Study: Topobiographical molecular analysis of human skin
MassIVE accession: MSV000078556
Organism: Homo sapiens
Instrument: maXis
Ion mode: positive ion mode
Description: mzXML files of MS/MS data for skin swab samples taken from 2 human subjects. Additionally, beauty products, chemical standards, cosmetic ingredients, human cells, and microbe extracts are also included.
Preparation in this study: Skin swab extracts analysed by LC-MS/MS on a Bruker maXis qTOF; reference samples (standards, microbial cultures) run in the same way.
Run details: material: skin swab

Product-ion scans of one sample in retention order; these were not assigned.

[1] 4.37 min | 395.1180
105.072;40,107.052;47,111.044;40,114.096;49,128.065;40,
133.099;55,135.056;43,135.081;57,149.024;47,259.205;45,
275.171;47,275.201;43,295.133;45,311.268;45,338.211;43,
365.062;38,366.124;47,373.676;40,377.188;40,380.088;94,
393.182;72,393.212;100,393.320;40

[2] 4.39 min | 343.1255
95.087;18,105.033;22,125.022;37,133.064;19,135.044;23,
153.018;100,163.076;49,164.081;32,181.011;15,182.113;19,
199.025;17,200.124;19,228.131;19,240.234;19,242.059;14,
243.069;16,249.183;14,250.182;16,267.207;15,268.193;20,
269.048;14,270.050;15,283.057;17,284.068;18,285.076;42,
313.069;64,314.079;23,328.090;22

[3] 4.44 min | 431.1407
95.085;3,105.074;4,190.101;3,195.148;4,213.098;4,
217.084;6,221.141;6,226.074;4,226.221;3,235.067;3,
240.080;5,243.068;6,249.115;5,277.144;4,287.055;14,
298.244;8,308.866;4,314.036;4,329.063;7,340.060;6,
341.060;5,343.046;9,356.053;5,357.059;5,387.066;4,
397.214;4,401.085;10,431.135;100

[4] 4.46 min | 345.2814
91.055;3,98.060;4,111.115;3,115.075;3,118.087;3,
133.072;4,146.083;3,158.958;4,163.075;19,164.081;4,
164.110;3,198.128;3,226.217;100,226.259;3,227.220;15,
228.216;3,249.106;3,275.112;4,282.084;4,291.154;4,
293.241;4,299.267;4,317.213;4,326.235;4,328.202;4,
341.822;3,343.117;6,343.203;4

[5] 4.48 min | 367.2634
136.084;8,167.081;10,183.105;8,237.087;5,243.099;9,
249.112;9,275.168;8,323.183;7,329.230;8,331.228;7,
333.083;9,350.061;7,350.202;8,365.136;100

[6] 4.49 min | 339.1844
163.074;15,181.128;9,198.094;8,200.067;9,233.141;10,
244.969;10,257.102;8,261.186;8,297.128;11,301.185;7,
302.229;8,303.197;11,320.202;8,321.202;9,334.994;8,
337.105;100,337.217;11

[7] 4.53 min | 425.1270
135.040;57,143.998;50,157.982;60,163.076;52,177.050;52,
177.084;52,181.085;57,214.852;62,219.092;55,240.234;71,
261.105;62,279.113;50,283.187;52,284.292;48,289.217;48,
293.166;64,298.161;60,311.107;50,326.199;62,347.162;48,
351.215;62,361.245;62,370.225;50,385.228;52,389.282;64,
410.096;100,418.268;52,423.227;62

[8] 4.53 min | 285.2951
103.070;11,105.076;10,121.107;13,125.097;12,129.061;12,
143.071;13,143.104;11,175.147;12,185.153;10,192.088;12,
195.101;10,195.170;10,203.183;10,240.231;100,241.233;32,
243.109;13,260.078;10,263.114;10,267.197;9,278.128;10,
283.150;8

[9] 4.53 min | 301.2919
107.052;3,240.233;100,241.234;26,242.241;3

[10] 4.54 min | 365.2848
107.089;14,126.052;22,157.124;24,162.082;18,184.075;15,
224.094;12,230.088;16,240.236;13,241.239;12,249.142;14,
262.216;100,266.131;16,285.124;16,304.091;12,307.275;62,
308.275;11,314.838;12,318.131;16,321.284;14,325.148;15,
348.270;12,355.194;20,363.180;9,363.259;12

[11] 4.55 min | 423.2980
105.034;32,135.118;38,147.113;36,164.121;36,203.107;38,
240.232;100,241.200;36,241.237;36,257.906;36,313.206;40,
331.217;38,337.110;38,365.274;60,400.963;36,421.201;36,
421.294;58

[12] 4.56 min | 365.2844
93.043;17,126.052;29,169.052;17,193.156;15,194.075;18,
240.237;15,241.232;13,243.132;14,262.209;17,263.219;13,
285.181;18,307.273;100,308.269;20,310.049;17,320.230;20,
329.241;17,336.907;16,363.162;15,363.259;17

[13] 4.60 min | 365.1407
111.046;4,121.100;4,191.142;4,244.102;5,287.196;4,
292.139;4,293.149;4,307.275;4,323.022;4,363.249;11,
365.136;100

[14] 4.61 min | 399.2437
99.045;23,111.042;21,127.037;32,137.027;22,165.018;32,
171.100;29,183.030;88,186.020;21,211.022;29,215.030;22,
227.129;100,258.058;23,259.060;31,271.061;21,284.069;32,
299.062;22,301.070;44,310.143;23,311.051;24,313.071;35,
315.051;79,330.079;54,340.061;22,343.038;29,355.077;29,
357.059;64,358.071;33,373.091;89

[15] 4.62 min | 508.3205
101.061;11,111.042;24,117.056;5,129.055;9,164.108;7,
165.090;6,201.112;23,223.169;6,273.169;100,274.171;28,
275.172;9,291.178;14,364.062;6,401.216;88,402.215;38,
425.120;7,437.248;5,446.261;5,473.277;96,473.346;8,
474.279;27,475.272;9,476.309;6,485.811;8,491.287;13,
498.824;5,505.113;7,506.288;9

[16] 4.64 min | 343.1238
105.036;28,133.064;34,153.019;86,163.075;100,164.080;22,
178.997;30,181.015;34,195.030;38,199.022;21,239.070;20,
240.233;49,241.236;27,254.056;24,256.075;40,270.057;36,
281.083;39,282.088;45,283.055;23,284.066;54,285.076;72,
286.077;24,299.093;43,300.094;27,310.078;24,311.092;24,
313.071;71,325.072;45,328.091;58

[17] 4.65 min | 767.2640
105.066;6,116.075;5,119.089;6,131.052;5,143.091;7,
198.100;5,203.109;5,233.011;5,287.199;5,335.051;9,
337.272;5,365.099;100,365.136;25,366.105;25,366.140;9,
367.101;7,367.145;7,395.071;35,396.079;8,410.095;8,
425.121;79,425.504;6,426.124;29,428.236;6,431.253;7,
433.224;7,453.258;6,630.701;6

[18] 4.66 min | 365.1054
138.097;4,151.097;4,155.089;4,171.132;4,192.091;4,
192.132;4,226.888;4,243.099;4,247.021;4,258.132;5,
262.215;4,264.266;4,307.188;4,323.076;4,325.223;4,
330.259;4,332.260;4,335.048;3,347.266;4,350.077;16,
351.080;7,358.160;4,360.259;4,363.209;5,363.249;4,
363.296;5,365.100;100

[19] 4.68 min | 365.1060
123.038;71,149.056;90,213.083;61,215.102;71,233.078;65,
243.103;48,291.185;71,324.113;68,333.213;61,335.037;61,
339.800;71,350.074;48,363.212;100

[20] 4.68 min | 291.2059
106.087;4,107.087;3,288.288;13,289.293;100

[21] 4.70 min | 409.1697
164.113;44,177.094;56,177.129;58,193.056;56,223.205;56,
229.163;53,315.071;58,323.093;53,343.195;69,348.062;64,
362.281;53,389.266;61,407.246;100

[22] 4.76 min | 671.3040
114.102;51,133.090;47,146.093;45,163.070;45,171.137;40,
177.105;49,179.135;45,200.007;40,209.136;49,240.111;40,
273.975;40,281.133;36,281.170;43,283.153;36,285.188;53,
291.114;57,309.146;40,347.240;43,349.176;38,358.168;51,
413.129;40,415.261;45,488.259;43,493.748;47,595.226;45,
595.551;43,661.393;57,669.267;100

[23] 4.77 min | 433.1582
121.028;17,171.108;18,211.027;20,231.070;23,265.069;32,
285.070;21,287.054;29,289.072;46,290.100;24,299.055;24,
312.061;19,313.037;28,317.064;33,328.056;28,329.063;45,
330.043;22,339.047;22,341.022;28,343.044;20,345.064;43,
346.063;26,373.052;26,375.109;21,387.072;36,402.222;21,
403.104;32,419.127;26,431.132;100

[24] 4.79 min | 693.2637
171.143;7,173.078;7,184.075;6,185.096;6,186.117;8,
211.132;6,245.050;6,249.155;6,259.100;13,261.111;100,
262.113;10,265.111;6,265.147;6,331.224;9,384.031;6,
425.086;15,426.085;9,433.158;8,454.255;7,455.131;100,
456.139;11,457.143;8,521.636;6,531.284;6,560.330;6,
681.671;7,686.403;6,689.032;6

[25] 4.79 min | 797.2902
105.074;4,135.081;4,151.080;4,166.065;4,203.101;5,
215.073;5,215.123;4,219.132;5,239.126;5,243.087;4,
281.133;4,361.217;4,364.263;4,365.136;100,366.137;14,
368.132;5,416.063;4,425.083;9,426.089;6,432.079;4,
454.272;5,455.130;23,456.139;6,503.801;5,623.761;4,
664.352;4,762.478;4,779.422;4

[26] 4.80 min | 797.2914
149.095;5,169.096;6,175.111;5,207.117;6,243.096;6,
288.292;11,307.174;6,334.122;6,345.190;5,351.115;5,
364.791;5,365.135;100,365.198;8,366.139;37,367.132;7,
425.084;16,426.088;13,433.153;8,438.242;5,455.129;45,
456.137;15,498.460;6,534.304;6,552.839;5,713.326;5,
717.458;7,760.424;5,781.844;5

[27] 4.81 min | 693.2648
137.057;9,151.019;8,171.142;14,215.161;8,243.149;8,
255.129;10,259.088;14,261.110;100,262.116;19,263.114;10,
271.166;9,285.144;8,288.280;10,299.171;8,305.160;8,
375.131;9,382.055;8,395.247;9,399.726;9,404.183;9,
425.081;11,426.078;8,426.256;11,442.745;11,455.129;67,
456.137;23,627.595;10,685.383;10

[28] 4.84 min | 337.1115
156.111;56,161.096;56,177.090;53,182.987;61,204.122;56,
217.125;56,218.125;61,273.199;53,277.150;53,293.129;56,
296.067;61,301.710;56,307.097;69,317.181;53,318.216;53,
320.188;56,331.214;47,334.281;64,335.116;47,335.185;100,
335.221;81,335.292;53

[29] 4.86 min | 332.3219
95.086;13,98.983;18,105.033;21,113.094;16,138.132;15,
149.060;100,156.111;14,161.131;14,167.101;14,173.118;16,
175.113;16,176.989;30,261.217;10,267.928;19,270.273;30,
273.130;16,273.192;16,283.933;14,287.967;16,289.931;15,
293.210;14,299.191;16,302.688;14,314.309;21,330.139;16,
330.200;13,330.228;18

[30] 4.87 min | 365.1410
107.070;6,164.080;6,165.064;7,223.005;7,231.133;6,
233.117;7,286.182;6,347.180;6,363.186;4,363.247;6,
365.136;100

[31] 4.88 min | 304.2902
99.085;40,109.062;50,109.102;42,113.054;38,130.066;52,
154.086;48,167.104;42,168.174;40,173.096;42,173.133;32,
183.119;56,228.099;46,237.104;42,242.249;58,250.073;40,
251.200;42,256.262;100,257.257;46,257.925;42,261.144;42,
262.045;34,283.920;46,285.238;30,289.213;34,293.183;38,
302.143;38

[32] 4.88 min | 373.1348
109.100;42,118.076;52,133.062;52,135.045;58,145.068;46,
181.010;44,183.028;42,211.025;44,213.057;38,225.095;38,
229.046;38,243.149;40,243.921;44,253.053;42,267.064;52,
268.263;48,270.083;52,271.051;42,272.065;100,281.045;42,
285.077;46,292.108;46,300.064;60,302.063;40,315.086;94,
343.077;54,352.931;42,356.146;42

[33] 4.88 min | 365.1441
243.098;100,244.095;58,272.897;79,285.090;88,336.900;79,
363.212;71

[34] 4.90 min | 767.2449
365.065;23,366.065;9,380.087;2,381.094;3,395.110;100,
395.240;2,396.114;25,397.118;9,413.124;4

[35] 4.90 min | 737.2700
147.080;8,148.084;7,166.123;8,171.069;7,213.095;8,
255.139;7,312.184;7,343.084;7,343.187;8,361.196;7,
365.064;18,365.137;100,366.137;24,367.125;10,395.112;39,
396.114;14,397.115;7,416.157;7,419.066;8,445.774;7,
488.268;8,565.097;8,617.707;8,635.704;8,649.351;8,
677.012;7,680.903;9,735.412;8

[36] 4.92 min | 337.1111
127.113;84,171.080;59,211.094;69,216.007;72,269.264;78,
321.181;75,335.085;59,335.186;100,335.214;78

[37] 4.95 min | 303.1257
101.061;59,113.060;100,129.050;59,163.077;49,175.145;54,
181.091;56,202.110;59,237.144;64,239.148;49,240.240;51,
243.091;41,245.062;56,258.871;49,267.108;67,282.876;56,
301.149;33,301.286;51

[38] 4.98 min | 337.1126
95.050;69,133.108;66,157.027;66,227.059;66,234.951;66,
239.175;62,257.250;50,287.131;66,305.132;81,317.245;72,
335.224;100

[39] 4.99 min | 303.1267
95.083;18,109.098;18,115.054;19,130.053;19,149.129;21,
151.077;18,151.151;20,153.089;18,164.085;22,181.084;34,
206.101;19,219.113;19,229.076;19,231.213;19,240.234;18,
245.078;22,246.022;19,253.129;23,256.169;19,266.125;18,
287.203;30,287.961;19,301.143;100

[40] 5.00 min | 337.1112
134.055;56,134.094;51,171.101;54,173.132;54,176.114;56,
177.092;49,225.113;67,253.142;49,295.147;49,302.218;51,
327.209;67,335.155;59,335.194;44,335.220;100

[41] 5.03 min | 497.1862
141.092;58,163.070;50,164.108;74,165.087;58,165.123;58,
167.114;87,169.127;66,199.134;53,258.189;58,261.108;95,
262.116;53,278.171;68,295.195;50,302.188;58,322.123;53,
337.221;68,365.127;42,382.078;55,387.221;50,409.194;100,
441.217;45,449.236;55,451.303;55,461.291;79,484.274;50,
489.486;55,495.258;58,495.304;39

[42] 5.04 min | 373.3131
109.108;5,119.026;4,121.104;4,142.124;4,146.105;4,
187.106;4,195.031;4,197.116;5,213.121;5,217.034;4,
247.055;4,254.187;4,254.248;100,255.250;34,279.233;4,
313.210;7,319.168;4,321.117;5,321.684;6,327.173;4,
328.192;4,332.155;5,341.198;4,346.751;5,370.868;4,
371.305;4

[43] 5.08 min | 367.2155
105.031;6,125.059;5,164.080;6,164.154;6,181.088;5,
241.072;3,243.096;5,249.144;5,274.917;7,287.256;6,
304.237;5,308.189;5,309.191;6,348.192;5,348.258;4,
365.075;5,365.135;100,365.241;6

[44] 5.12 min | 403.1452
107.085;27,121.069;27,132.982;28,135.042;51,161.059;27,
175.082;29,183.026;60,211.023;36,215.032;31,215.073;28,
215.140;27,229.045;31,259.061;40,269.078;28,275.089;28,
283.063;29,297.038;48,312.059;36,315.051;68,316.056;31,
330.071;41,340.057;55,353.177;29,357.058;100,358.070;36,
373.090;56,401.234;41,401.269;28

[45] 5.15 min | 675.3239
105.070;7,117.069;7,119.085;7,129.095;7,153.090;7,
162.094;7,163.075;7,224.094;6,227.128;10,229.127;7,
245.112;7,269.179;7,276.152;7,287.101;7,303.118;8,
337.110;12,365.139;7,437.195;100,438.201;29,439.196;12,
440.200;6,455.281;7,506.338;7,573.370;6,580.006;6,
641.356;7,657.457;7,673.420;8

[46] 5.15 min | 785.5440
211.205;4,268.263;86,269.267;17,270.268;2,298.181;2,
371.326;100,372.332;22,373.332;2,415.210;3,437.191;3,
438.192;3

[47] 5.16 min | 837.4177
117.069;4,126.050;4,130.075;4,136.084;4,197.133;3,
207.115;3,214.138;3,240.049;4,261.163;4,282.140;3,
313.172;3,386.122;3,415.214;7,419.250;5,422.896;3,
423.198;100,424.201;23,425.208;5,433.241;3,433.295;3,
437.192;19,438.195;6,440.175;5,530.312;3,708.215;3,
822.369;3,834.277;3,835.412;4

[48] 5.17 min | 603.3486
93.068;3,107.087;6,125.097;11,126.097;4,153.092;6,
167.091;3,227.127;73,228.132;9,245.143;6,276.161;3,
365.127;4,379.209;7,380.013;4,380.211;3,397.222;61,
398.223;14,399.225;4,415.232;100,416.235;33,417.235;7,
549.309;8,550.311;5,567.316;45,568.316;11,569.322;13,
585.327;48,586.328;19,587.327;8

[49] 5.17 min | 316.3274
88.069;34,105.032;53,106.038;30,106.086;53,121.102;29,
149.058;100,238.189;31,249.084;36,256.159;30,273.178;36,
296.227;33,298.308;27,314.334;43

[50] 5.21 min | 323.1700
107.050;30,110.068;20,115.053;28,133.066;58,135.045;20,
147.082;25,151.077;91,157.070;24,159.079;20,167.081;20,
176.082;100,177.087;30,179.101;25,180.084;21,185.093;32,
203.088;24,227.110;21,229.124;25,230.129;32,264.082;20,
267.104;24,269.116;27,270.038;25,281.115;41,282.119;29,
285.279;49,321.108;59,321.205;37

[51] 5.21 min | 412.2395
101.060;3,102.069;3,105.035;18,106.036;8,107.037;3,
111.042;3,119.085;15,120.089;3,177.092;100,178.093;21,
179.099;5,189.127;3,195.102;5,201.114;14,225.877;3,
229.076;3,273.169;21,301.145;3,319.104;3,347.251;3,
377.192;15,378.194;7,379.200;4,389.246;4,394.177;3,
395.208;6,396.213;3,410.199;3
